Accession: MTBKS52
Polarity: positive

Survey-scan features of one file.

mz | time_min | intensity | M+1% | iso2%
676.683 | 15.68 | 8.1e1 | - | -
583.604 | 15.68 | 6.5e1 | - | -
688.681 | 15.68 | 6.1e1 | - | -
716.728 | 15.68 | 4.2e1 | - | -
492.442 | 15.68 | 3.4e1 | - | -
541.564 | 15.69 | 6.4e1 | - | -
645.634 | 15.69 | 5.1e1 | - | -
712.673 | 15.69 | 3.9e1 | - | -
726.691 | 15.69 | 3.3e1 | - | -
570.570 | 15.69 | 8.3e1 | - | -
609.611 | 15.69 | 7.3e1 | - | -
656.624 | 15.69 | 7.0e1 | - | -
587.535 | 15.69 | 4.5e1 | - | -
579.576 | 15.70 | 9.8e1 | - | -
413.274 | 15.70 | 3.0e1 | - | -
520.493 | 15.71 | 8.7e1 | - | -
659.642 | 15.71 | 5.4e1 | - | -
696.659 | 15.71 | 3.8e1 | - | -
527.248 | 15.71 | 3.1e1 | - | -
742.748 | 15.71 | 2.6e1 | - | -
591.581 | 15.72 | 9.3e1 | - | -
144.988 | 15.72 | 7.7e1 | - | -
647.636 | 15.72 | 6.5e1 | - | -
494.476 | 15.72 | 6.0e1 | - | -
165.998 | 15.72 | 2.7e1 | - | -
534.508 | 15.73 | 1.1e2 | - | -
648.657 | 15.73 | 9.7e1 | - | -
635.634 | 15.73 | 6.3e1 | - | -
523.509 | 15.73 | 5.5e1 | - | -
706.712 | 15.73 | 4.5e1 | - | -
732.783 | 15.73 | 2.2e1 | - | -
660.655 | 15.74 | 1.0e2 | - | -
593.591 | 15.74 | 9.3e1 | - | -
546.500 | 15.74 | 8.0e1 | - | -
407.340 | 15.74 | 6.8e1 | - | -
186.985 | 15.74 | 4.4e1 | - | -
573.399 | 15.74 | 2.2e1 | - | -
676.683 | 15.75 | 8.9e1 | - | -
498.510 | 15.75 | 7.3e1 | - | -
541.546 | 15.75 | 5.4e1 | - | -
724.708 | 15.75 | 3.0e1 | - | -
539.539 | 15.75 | 7.1e1 | - | -
549.529 | 15.75 | 6.3e1 | - | -
583.589 | 15.75 | 5.8e1 | - | -
556.584 | 15.75 | 5.1e1 | - | -
101.507 | 15.75 | 2.1e1 | - | -
607.601 | 15.76 | 9.1e1 | - | -
551.544 | 15.76 | 8.6e1 | - | -
623.641 | 15.76 | 7.0e1 | - | -
561.526 | 15.76 | 5.0e1 | - | -
705.713 | 15.76 | 3.2e1 | - | -
756.761 | 15.76 | 2.5e1 | - | -
638.659 | 15.77 | 1.1e2 | - | -
678.701 | 15.77 | 6.7e1 | - | -
468.458 | 15.77 | 3.8e1 | - | -
567.573 | 15.78 | 1.1e2 | - | -
565.556 | 15.78 | 9.2e1 | - | -
141.987 | 15.78 | 6.9e1 | - | -
663.667 | 15.78 | 5.6e1 | - | -
617.601 | 15.79 | 6.9e1 | - | -
686.668 | 15.79 | 6.4e1 | 65 | -
704.705 | 15.79 | 6.1e1 | - | -
504.463 | 15.79 | 3.6e1 | - | -
143.966 | 15.80 | 7.9e1 | - | -
549.523 | 15.80 | 6.8e1 | - | -
645.629 | 15.80 | 6.2e1 | - | -
726.666 | 15.80 | 3.2e1 | - | -
136.026 | 15.80 | 2.6e1 | - | -
506.283 | 15.80 | 2.2e1 | - | -
385.293 | 15.80 | 2.0e1 | - | -
631.603 | 15.80 | 6.7e1 | - | -
454.440 | 15.80 | 2.5e1 | - | -
519.471 | 15.80 | 2.4e1 | - | -
341.280 | 15.80 | 2.0e1 | - | -
486.369 | 15.80 | 1.7e1 | - | -
664.683 | 15.81 | 9.8e1 | - | -
553.556 | 15.81 | 9.1e1 | - | -
690.689 | 15.81 | 7.8e1 | - | -
628.578 | 15.81 | 7.0e1 | - | -
561.510 | 15.81 | 5.1e1 | - | -
660.643 | 15.82 | 9.7e1 | - | -
577.566 | 15.82 | 7.5e1 | - | -
677.697 | 15.82 | 5.0e1 | - | -
673.654 | 15.82 | 5.0e1 | - | -
507.461 | 15.82 | 4.1e1 | - | -
630.607 | 15.83 | 1.1e2 | - | -
611.610 | 15.83 | 6.6e1 | - | -
525.511 | 15.83 | 6.0e1 | - | -
659.633 | 15.83 | 5.8e1 | - | -
547.499 | 15.83 | 4.5e1 | - | -
478.445 | 15.83 | 3.2e1 | - | -
452.436 | 15.83 | 2.5e1 | - | -
101.511 | 15.83 | 1.9e1 | - | -
591.575 | 15.84 | 9.0e1 | - | -
479.435 | 15.84 | 1.2e1 | - | -
666.684 | 15.85 | 7.7e1 | - | -
518.477 | 15.85 | 4.9e1 | - | -
627.531 | 15.85 | 2.4e1 | - | -
644.614 | 15.86 | 1.0e2 | - | -
534.513 | 15.86 | 9.7e1 | - | -
614.567 | 15.86 | 7.1e1 | - | -
572.536 | 15.86 | 6.8e1 | - | -
720.739 | 15.86 | 4.7e1 | - | -
671.631 | 15.86 | 4.6e1 | - | -
732.745 | 15.86 | 3.4e1 | - | -
696.711 | 15.86 | 3.3e1 | - | -
717.702 | 15.86 | 2.5e1 | - | -
662.658 | 15.86 | 1.1e2 | - | -
505.262 | 15.86 | 9.0e1 | - | -
635.628 | 15.86 | 6.8e1 | - | -
484.480 | 15.86 | 6.4e1 | - | -
138.986 | 15.86 | 1.7e1 | - | -
619.602 | 15.87 | 9.0e1 | - | -
642.607 | 15.87 | 8.0e1 | - | -
111.522 | 15.87 | 7.1e1 | - | -
525.523 | 15.87 | 5.5e1 | - | -
112.518 | 15.87 | 4.4e1 | - | -
684.634 | 15.87 | 4.2e1 | - | -
471.343 | 15.87 | 3.2e1 | - | -
456.449 | 15.87 | 2.5e1 | - | -
501.391 | 15.87 | 1.4e1 | - | -
626.639 | 15.88 | 6.8e1 | - | -
485.359 | 15.88 | 5.2e1 | - | -
527.249 | 15.88 | 2.7e1 | - | -
581.584 | 15.89 | 9.2e1 | - | -
664.680 | 15.90 | 9.5e1 | - | -
647.637 | 15.90 | 6.4e1 | - | -
693.714 | 15.90 | 4.3e1 | - | -
655.596 | 15.90 | 4.2e1 | - | -
102.085 | 15.90 | 2.3e1 | - | -
559.504 | 15.91 | 4.5e1 | - | -
384.336 | 15.91 | 2.5e1 | - | -
700.675 | 15.91 | 5.9e1 | - | -
655.632 | 15.91 | 4.1e1 | - | -
430.915 | 15.91 | 3.4e1 | - | -
498.513 | 15.92 | 6.8e1 | - | -
625.649 | 15.92 | 5.6e1 | - | -
140.996 | 15.92 | 4.8e1 | - | -
493.458 | 15.92 | 2.5e1 | - | -
560.523 | 15.93 | 1.1e2 | - | -
510.508 | 15.93 | 9.8e1 | - | -
637.650 | 15.93 | 7.6e1 | - | -
535.511 | 15.93 | 5.3e1 | - | -
112.522 | 15.93 | 3.7e1 | - | -
669.599 | 15.93 | 3.0e1 | - | -
508.493 | 15.94 | 1.0e2 | - | -
605.587 | 15.94 | 8.2e1 | - | -
678.692 | 15.94 | 8.2e1 | - | -
339.344 | 15.94 | 2.2e1 | - | -
619.598 | 15.95 | 9.6e1 | - | -
338.346 | 15.95 | 7.5e1 | - | -
670.643 | 15.95 | 6.5e1 | - | -
643.603 | 15.95 | 4.4e1 | - | -
113.018 | 15.95 | 3.6e1 | - | -
500.513 | 15.95 | 3.1e1 | - | -
588.562 | 15.96 | 1.0e2 | - | -
628.589 | 15.96 | 7.9e1 | - | -
583.607 | 15.96 | 6.3e1 | - | -
507.472 | 15.96 | 3.4e1 | - | -
725.650 | 15.96 | 2.5e1 | - | -
593.589 | 15.97 | 1.1e2 | - | -
650.673 | 15.97 | 1.0e2 | - | -
688.697 | 15.97 | 6.8e1 | - | -
639.663 | 15.97 | 4.9e1 | - | -
141.983 | 15.97 | 4.2e1 | - | -
674.659 | 15.97 | 1.0e2 | 59 | -
563.543 | 15.97 | 7.1e1 | - | -
556.571 | 15.97 | 7.1e1 | - | -
607.598 | 15.98 | 9.4e1 | - | -
184.995 | 15.98 | 6.5e1 | - | -
480.454 | 15.98 | 4.4e1 | - | -
504.452 | 15.98 | 2.5e1 | - | -
100.016 | 15.98 | 2.4e1 | - | -
802.785 | 15.98 | 2.0e1 | - | -
101.011 | 15.98 | 1.5e1 | - | -
501.396 | 15.98 | 1.5e1 | - | -
656.631 | 15.99 | 6.7e1 | - | -
704.722 | 15.99 | 6.7e1 | - | -
505.253 | 15.99 | 5.8e1 | - | -
541.595 | 15.99 | 3.5e1 | - | -
557.472 | 15.99 | 2.1e1 | - | -
529.376 | 15.99 | 1.7e1 | - | -
522.502 | 16.00 | 9.7e1 | - | -
615.573 | 16.00 | 5.3e1 | - | -
687.652 | 16.00 | 4.4e1 | - | -
456.458 | 16.00 | 2.8e1 | - | -
539.546 | 16.01 | 7.5e1 | - | -
698.683 | 16.01 | 5.9e1 | - | -
397.297 | 16.01 | 5.0e1 | - | -
486.493 | 16.01 | 3.4e1 | - | -
732.729 | 16.01 | 3.4e1 | - | -
243.884 | 16.01 | 2.2e1 | - | -
591.581 | 16.02 | 8.9e1 | - | -
560.534 | 16.02 | 8.6e1 | - | -
692.704 | 16.02 | 7.5e1 | - | -
686.669 | 16.02 | 7.4e1 | - | -
484.492 | 16.02 | 6.5e1 | - | -
506.481 | 16.02 | 6.3e1 | - | -
515.407 | 16.02 | 1.8e1 | - | -
492.456 | 16.02 | 3.9e1 | - | -
